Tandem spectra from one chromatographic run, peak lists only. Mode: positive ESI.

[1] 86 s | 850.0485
• 808.003 100
• 350.131 16
• 624.702 16
• 754.508 15
• 505.912 14
• 850.059 14
• 83.023 12
• 390.830 11
• 637.307 11
• 655.975 11

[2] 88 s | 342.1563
• 331.219 100
• 110.070 85
• 313.218 82
• 83.020 69
• 213.169 57
• 224.969 57
• 156.082 54
• 265.036 52
• 311.186 52
• 200.071 51

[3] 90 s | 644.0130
• 644.013 100
• 218.964 18
• 402.477 17
• 287.883 16
• 130.064 15
• 367.024 15
• 469.137 15
• 511.958 15
• 554.587 15
• 220.813 14

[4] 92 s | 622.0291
• 622.032 100
• 540.011 16
• 393.979 8
• 351.956 5
• 245.940 3
• 455.990 3
• 354.937 3
• 477.995 3
• 243.940 3
• 349.969 3

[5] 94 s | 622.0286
• 622.029 100
• 540.004 11
• 558.019 5
• 393.971 5
• 226.974 5
• 475.994 5
• 477.984 4
• 311.942 4
• 267.937 3
• 228.909 3

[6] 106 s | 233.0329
• 85.029 100
• 84.959 81
• 174.994 25
• 217.101 21
• 144.100 19
• 102.975 16
• 163.025 16
• 143.996 15
• 188.072 15
• 152.894 14

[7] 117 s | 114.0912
• 114.091 100
• 90.949 3

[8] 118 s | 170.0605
• 170.061 100
• 131.049 10
• 137.027 9
• 152.051 9
• 146.994 8
• 143.073 8
• 119.017 8
• 134.971 8
• 168.059 7
• 128.024 6

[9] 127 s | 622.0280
• 622.028 100
• 540.007 14
• 393.967 6
• 331.957 6
• 248.913 5
• 558.026 4
• 274.929 4
• 290.930 4
• 455.985 4
• 245.934 3

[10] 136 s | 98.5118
• 87.004 100
• 96.012 27
• 87.527 11
• 85.025 10
• 98.509 8
• 87.504 7

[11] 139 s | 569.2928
• 569.295 100
• 129.103 55
• 440.214 19
• 543.277 14
• 319.099 14
• 441.217 12
• 286.136 12
• 564.094 12
• 180.073 12
• 417.090 12

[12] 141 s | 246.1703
• 246.172 100
• 85.029 48
• 188.068 14
• 146.061 11
• 187.098 11
• 185.040 5
• 195.093 4
• 197.160 4
• 201.129 4
• 139.038 4

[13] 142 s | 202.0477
• 202.045 100
• 183.107 20
• 143.071 13
• 131.005 11
• 129.073 11
• 159.970 11
• 118.940 10
• 113.988 9
• 188.075 9
• 181.116 8

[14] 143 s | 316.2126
• 316.215 100
• 102.090 34
• 123.117 14
• 216.125 13
• 115.043 7
• 255.115 7
• 171.103 7
• 185.080 6
• 212.092 6
• 299.150 6

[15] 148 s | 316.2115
• 316.214 100
• 171.099 63
• 102.091 33
• 123.115 14
• 128.103 5
• 157.088 4
• 81.068 4
• 199.026 4
• 86.100 3
• 257.249 3

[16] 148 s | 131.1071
• 84.044 100
• 86.098 29
• 87.003 23
• 75.027 19
• 101.984 16

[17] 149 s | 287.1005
• 287.102 100
• 270.069 10
• 147.980 8
• 242.075 8
• 152.031 7
• 175.104 6
• 271.078 5
• 124.053 5
• 199.036 5
• 169.058 5

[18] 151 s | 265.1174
• 265.116 100
• 130.049 69
• 118.084 21
• 125.028 19
• 116.069 18
• 199.029 18
• 241.079 17
• 99.027 16
• 84.046 16
• 207.070 16

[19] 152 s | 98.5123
• 87.004 100
• 82.997 25
• 97.010 15
• 96.008 14
• 88.025 12

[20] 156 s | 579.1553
• 301.075 100
• 302.080 13
• 303.079 12
• 232.989 8
• 342.981 7
• 420.495 6
• 123.081 6
• 531.671 6
• 121.043 5
• 136.962 5

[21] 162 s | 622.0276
• 622.030 100
• 540.012 12
• 212.916 5
• 477.990 5
• 558.018 5
• 287.947 4
• 455.981 4
• 245.934 4
• 393.976 4
• 301.079 4

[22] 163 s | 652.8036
• 652.807 100
• 298.128 30
• 294.951 24
• 344.128 24
• 98.061 23
• 523.105 22
• 415.074 21
• 524.406 21
• 622.039 21
• 286.068 21

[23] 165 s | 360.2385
• 360.237 100
• 146.117 54
• 301.074 36
• 123.115 15
• 302.077 10
• 203.924 9
• 184.083 8
• 187.033 8
• 184.110 8
• 220.897 8

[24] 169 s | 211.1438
• 211.142 100
• 154.073 18
• 86.096 17
• 183.153 11
• 195.140 8
• 114.093 7
• 126.958 7
• 175.148 7
• 134.966 7
• 131.928 7

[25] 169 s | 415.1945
• 216.121 100
• 202.110 89
• 219.137 84
• 132.106 62
• 337.203 51
• 406.184 50
• 159.095 50
• 163.099 45
• 389.046 43
• 123.120 39

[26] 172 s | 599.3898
• 599.390 100
• 102.089 41
• 216.121 29
• 123.120 14
• 452.498 11
• 434.160 9
• 392.953 8
• 385.267 8
• 204.108 8
• 322.227 8

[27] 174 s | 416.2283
• 416.226 100
• 202.105 28
• 145.048 24
• 123.118 18
• 216.120 13
• 228.125 8
• 375.831 6
• 370.250 5
• 211.061 5
• 77.035 5

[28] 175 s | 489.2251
• 489.231 100
• 110.071 64
• 257.137 44
• 486.204 38
• 487.196 38
• 363.137 36
• 227.067 35
• 352.172 32
• 335.142 26
• 458.753 24

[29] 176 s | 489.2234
• 489.230 100
• 257.139 31
• 285.137 27
• 110.071 24
• 188.070 17
• 120.083 12
• 240.109 11
• 451.469 11
• 368.054 10
• 367.049 10

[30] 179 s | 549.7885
• 549.789 100
• 110.072 43
• 453.504 22
• 476.055 19
• 159.076 16
• 450.235 16
• 200.855 15
• 260.976 14
• 503.955 13
• 505.225 13

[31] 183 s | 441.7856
• 441.791 100
• 334.725 27
• 271.143 15
• 202.106 15
• 154.067 14
• 167.111 12
• 269.014 12
• 175.076 11
• 225.039 11
• 184.071 11

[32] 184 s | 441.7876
• 441.788 100
• 102.091 43
• 299.136 19
• 324.212 18
• 179.095 17
• 216.126 17
• 324.143 17
• 421.115 15
• 411.957 15
• 237.115 14

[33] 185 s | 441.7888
• 441.787 100
• 216.119 28
• 299.141 28
• 132.105 20
• 191.122 19
• 202.113 18
• 202.991 18
• 217.082 18
• 201.143 17
• 195.067 15

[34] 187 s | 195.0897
• 195.089 100
• 135.046 32
• 169.137 26
• 154.119 24
• 110.076 18
• 124.046 16
• 193.087 16
• 109.928 11
• 94.042 11
• 136.113 10

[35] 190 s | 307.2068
• 193.139 100
• 102.093 92
• 230.139 66
• 307.206 61
• 84.082 31
• 305.207 23
• 228.128 20
• 259.042 20
• 173.077 18
• 266.825 18

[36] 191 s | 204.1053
• 204.107 100
• 100.114 34
• 158.098 29
• 155.017 21
• 84.958 19
• 187.075 17
• 189.081 17
• 102.970 16
• 141.056 16
• 159.094 16

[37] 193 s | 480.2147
• 480.213 100
• 285.123 33
• 267.105 31
• 304.154 26
• 203.069 23
• 435.204 20
• 302.142 19
• 288.971 16
• 108.083 15
• 150.095 15

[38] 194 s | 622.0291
• 622.028 100
• 86.098 12
• 455.986 8
• 132.102 7
• 245.935 7
• 540.005 7
• 129.100 6
• 254.933 5
• 274.932 4
• 227.927 4

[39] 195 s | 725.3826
• 725.381 100
• 130.067 16
• 524.269 14
• 416.239 14
• 360.185 13
• 395.220 12
• 402.222 12
• 246.109 11
• 543.987 9
• 481.243 9

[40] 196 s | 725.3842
• 725.387 100
• 159.092 20
• 480.741 11
• 647.357 10
• 646.359 9
• 645.359 9
• 173.128 8
• 594.284 8
• 309.183 8
• 222.084 7

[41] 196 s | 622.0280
• 622.027 100
• 540.002 17
• 86.098 10
• 129.102 8
• 477.986 7
• 455.987 7
• 287.952 7
• 290.926 7
• 248.980 5
• 496.904 5

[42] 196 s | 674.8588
• 674.862 100
• 86.098 23
• 430.217 20
• 543.758 16
• 408.158 12
• 474.580 12
• 234.136 11
• 485.969 11
• 294.180 11
• 544.297 11

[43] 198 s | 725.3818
• 725.386 100
• 159.088 40
• 594.313 37
• 101.071 35
• 719.879 31
• 377.021 31
• 430.214 31
• 330.923 29
• 498.969 28
• 201.135 27

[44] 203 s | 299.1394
• 299.142 100
• 297.125 24
• 225.098 21
• 271.150 21
• 164.020 19
• 121.069 18
• 110.998 14
• 201.059 14
• 115.054 12
• 210.077 12

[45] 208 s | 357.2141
• 250.156 100
• 357.217 54
• 143.096 29
• 216.126 21
• 123.117 15
• 324.220 14
• 159.068 13
• 299.136 12
• 242.142 9
• 251.156 9

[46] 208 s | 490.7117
• 490.711 100
• 110.072 27
• 398.121 18
• 182.924 17
• 407.125 16
• 381.160 15
• 189.062 15
• 291.695 15
• 317.952 15
• 237.056 14

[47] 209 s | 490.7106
• 490.708 100
• 110.070 22
• 130.063 10
• 482.206 8
• 138.063 8
• 270.107 6
• 434.668 6
• 316.067 5
• 393.082 5
• 425.651 5

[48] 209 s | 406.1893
• 287.197 100
• 128.108 41
• 245.185 21
• 389.240 16
• 86.096 13
• 323.167 11
• 253.112 9
• 230.144 9
• 174.113 8
• 371.224 8

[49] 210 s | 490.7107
• 490.712 100
• 274.051 35
• 434.168 29
• 111.043 23
• 405.055 22
• 411.184 22
• 474.652 22
• 415.893 21
• 248.888 21
• 268.124 21

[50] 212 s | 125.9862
• 84.960 100
• 103.075 20
• 116.977 11
• 98.990 10
• 108.046 8

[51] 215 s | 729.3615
• 606.332 100
• 606.826 68
• 361.691 33
• 607.344 29
• 86.099 24
• 626.320 21
• 201.119 19
• 251.095 19
• 350.199 19
• 357.106 19

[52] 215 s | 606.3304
• 606.328 100
• 159.092 18
• 484.244 18
• 297.172 18
• 173.127 17
• 86.099 15
• 531.781 15
• 169.069 14
• 129.103 12
• 184.074 12

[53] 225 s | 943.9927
• 944.000 100
• 720.398 23
• 877.644 21
• 595.605 20
• 771.386 19
• 815.101 18
• 167.090 17
• 402.918 15
• 745.040 15
• 276.129 15

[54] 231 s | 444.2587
• 444.260 100
• 216.123 41
• 230.140 27
• 233.080 18
• 123.118 16
• 159.066 11
• 124.123 7
• 355.029 5
• 116.042 5
• 361.439 5

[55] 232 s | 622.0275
• 622.029 100
• 539.999 11
• 477.984 9
• 331.953 7
• 415.967 6
• 269.939 6
• 184.072 6
• 541.029 5
• 455.980 5
• 289.945 5

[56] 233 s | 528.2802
• 86.096 100
• 132.102 52
• 245.187 23
• 166.061 13
• 251.154 12
• 454.222 10
• 234.124 8
• 397.188 8
• 397.692 7
• 406.194 7

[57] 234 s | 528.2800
• 86.096 100
• 132.099 52
• 245.184 23
• 251.150 23
• 437.231 18
• 223.159 17
• 159.087 16
• 315.240 15
• 462.717 15
• 296.153 13

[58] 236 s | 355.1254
• 323.100 100
• 324.101 29
• 145.026 23
• 323.067 19
• 312.056 19
• 140.073 19
• 259.099 18
• 285.077 16
• 227.114 15
• 220.121 15

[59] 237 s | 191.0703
• 191.073 100
• 163.078 34
• 148.050 26
• 167.998 22
• 83.051 20
• 166.011 19
• 89.036 17
• 92.011 17
• 84.959 16
• 163.054 16

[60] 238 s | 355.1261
• 323.098 100
• 324.103 36
• 164.077 22
• 353.010 21
• 268.153 21
• 124.072 20
• 184.072 19
• 279.111 18
• 309.095 18
• 178.091 18

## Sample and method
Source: Homo sapiens
Mass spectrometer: maXis 4G
Study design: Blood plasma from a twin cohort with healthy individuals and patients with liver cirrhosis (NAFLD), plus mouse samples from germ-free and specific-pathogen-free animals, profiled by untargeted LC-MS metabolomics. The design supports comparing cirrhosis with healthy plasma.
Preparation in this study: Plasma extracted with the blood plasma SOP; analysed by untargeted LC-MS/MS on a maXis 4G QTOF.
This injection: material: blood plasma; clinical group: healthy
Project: Nobel twin study blood plasma
Keywords: blood, serum, twins, NAFLD, Cirrhosis
Accession: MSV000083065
